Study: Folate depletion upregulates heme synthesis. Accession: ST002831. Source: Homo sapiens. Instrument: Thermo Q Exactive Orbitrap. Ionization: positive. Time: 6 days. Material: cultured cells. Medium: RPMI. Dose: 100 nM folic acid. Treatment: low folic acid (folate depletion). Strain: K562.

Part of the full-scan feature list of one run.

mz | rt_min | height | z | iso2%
147.027 | 9.13 | 3.5e5 | - | -
170.045 | 9.13 | 3.3e5 | - | -
178.071 | 9.13 | 2.9e5 | - | -
154.101 | 9.13 | 2.7e5 | - | -
128.082 | 9.13 | 2.5e5 | - | -
73.901 | 9.13 | 1.4e5 | - | -
279.101 | 9.13 | 1.2e5 | - | -
151.048 | 9.17 | 1.4e6 | - | -
686.098 | 9.17 | 1.1e6 | 1 | -
147.067 | 9.17 | 8.2e5 | - | -
130.089 | 9.17 | 8.1e5 | - | -
189.179 | 9.17 | 2.2e5 | - | -
358.165 | 9.17 | 1.8e5 | - | -
131.047 | 9.21 | 1.5e6 | - | -
130.043 | 9.21 | 1.0e6 | - | -
147.125 | 9.21 | 9.3e5 | - | -
147.095 | 9.21 | 8.7e5 | - | -
130.041 | 9.21 | 6.8e5 | - | -
147.088 | 9.21 | 4.9e5 | - | -
199.072 | 9.21 | 4.4e5 | - | -
315.115 | 9.21 | 4.0e5 | - | -
85.028 | 9.21 | 3.6e5 | - | -
226.050 | 9.21 | 3.5e5 | - | -
147.062 | 9.21 | 3.1e5 | - | -
299.087 | 9.21 | 2.6e5 | - | -
457.158 | 9.21 | 2.4e5 | - | -
85.052 | 9.21 | 2.3e5 | - | -
219.061 | 9.21 | 1.3e5 | - | -
191.041 | 9.24 | 1.0e6 | - | -
383.093 | 9.24 | 5.9e5 | - | -
112.039 | 9.24 | 5.2e5 | - | -
235.634 | 9.24 | 3.8e5 | - | -
210.073 | 9.24 | 3.5e5 | - | -
331.093 | 9.24 | 3.4e5 | - | -
477.162 | 9.24 | 2.7e5 | - | -
171.077 | 9.28 | 1.4e6 | - | -
348.140 | 9.28 | 3.0e5 | - | -
97.991 | 9.28 | 2.6e5 | - | -
315.128 | 9.28 | 2.0e5 | - | -
170.062 | 9.31 | 3.3e5 | - | -
147.065 | 9.31 | 3.0e5 | - | -
216.063 | 9.31 | 2.7e5 | - | -
130.069 | 9.31 | 2.4e5 | - | -
157.061 | 9.31 | 1.5e5 | - | -
203.184 | 9.31 | 1.5e5 | - | -
473.120 | 9.35 | 1.2e6 | 1 | -
292.042 | 9.35 | 6.1e5 | - | -
188.019 | 9.35 | 3.8e5 | - | -
169.986 | 9.35 | 3.1e5 | - | -
374.083 | 9.35 | 2.8e5 | - | -
251.000 | 9.35 | 1.7e5 | - | -
225.054 | 9.35 | 1.6e5 | - | -
112.051 | 9.35 | 1.6e5 | - | -
345.127 | 9.35 | 1.3e5 | - | -
231.098 | 9.35 | 1.3e5 | - | -
159.998 | 9.35 | 1.2e5 | - | -
155.107 | 9.35 | 1.1e5 | - | -
155.043 | 9.38 | 1.5e6 | - | -
116.034 | 9.38 | 1.4e6 | - | -
228.050 | 9.38 | 4.7e5 | - | -
177.025 | 9.38 | 4.1e5 | - | -
268.103 | 9.38 | 3.3e5 | - | -
154.045 | 9.38 | 3.2e5 | - | -
74.024 | 9.38 | 2.8e5 | - | -
269.077 | 9.38 | 2.7e5 | - | -
88.039 | 9.38 | 2.7e5 | - | -
114.066 | 9.38 | 2.3e5 | - | -
323.145 | 9.38 | 1.9e5 | - | -
329.061 | 9.38 | 1.7e5 | - | -
276.071 | 9.38 | 1.7e5 | - | -
144.982 | 9.38 | 1.7e5 | - | -
130.159 | 9.38 | 1.4e5 | - | -
117.066 | 9.38 | 1.2e5 | - | -
231.983 | 9.38 | 1.2e5 | - | -
275.087 | 9.38 | 1.1e5 | - | -
277.103 | 9.42 | 8.1e5 | - | -
176.103 | 9.42 | 3.1e5 | - | -
361.183 | 9.42 | 2.9e5 | - | -
309.129 | 9.42 | 2.8e5 | - | -
374.037 | 9.42 | 2.7e5 | - | -
172.133 | 9.42 | 2.4e5 | - | -
323.108 | 9.42 | 2.0e5 | - | -
237.196 | 9.42 | 1.8e5 | - | -
128.034 | 9.42 | 1.8e5 | - | -
158.154 | 9.42 | 1.4e5 | - | -
412.139 | 9.42 | 1.4e5 | - | -
200.165 | 9.42 | 1.4e5 | - | -
159.077 | 9.42 | 1.3e5 | - | -
170.045 | 9.42 | 1.1e5 | - | -
260.076 | 9.42 | 1.1e5 | - | -
259.092 | 9.42 | 1.1e5 | - | -
136.022 | 9.42 | 9.9e4 | - | -
136.060 | 9.46 | 1.5e6 | - | -
299.124 | 9.46 | 5.3e5 | - | -
352.055 | 9.46 | 4.7e5 | - | -
214.035 | 9.46 | 2.4e5 | - | -
347.050 | 9.46 | 2.0e5 | - | -
91.058 | 9.46 | 2.0e5 | - | -
238.092 | 9.46 | 1.5e5 | - | -
72.045 | 9.46 | 1.5e5 | - | -
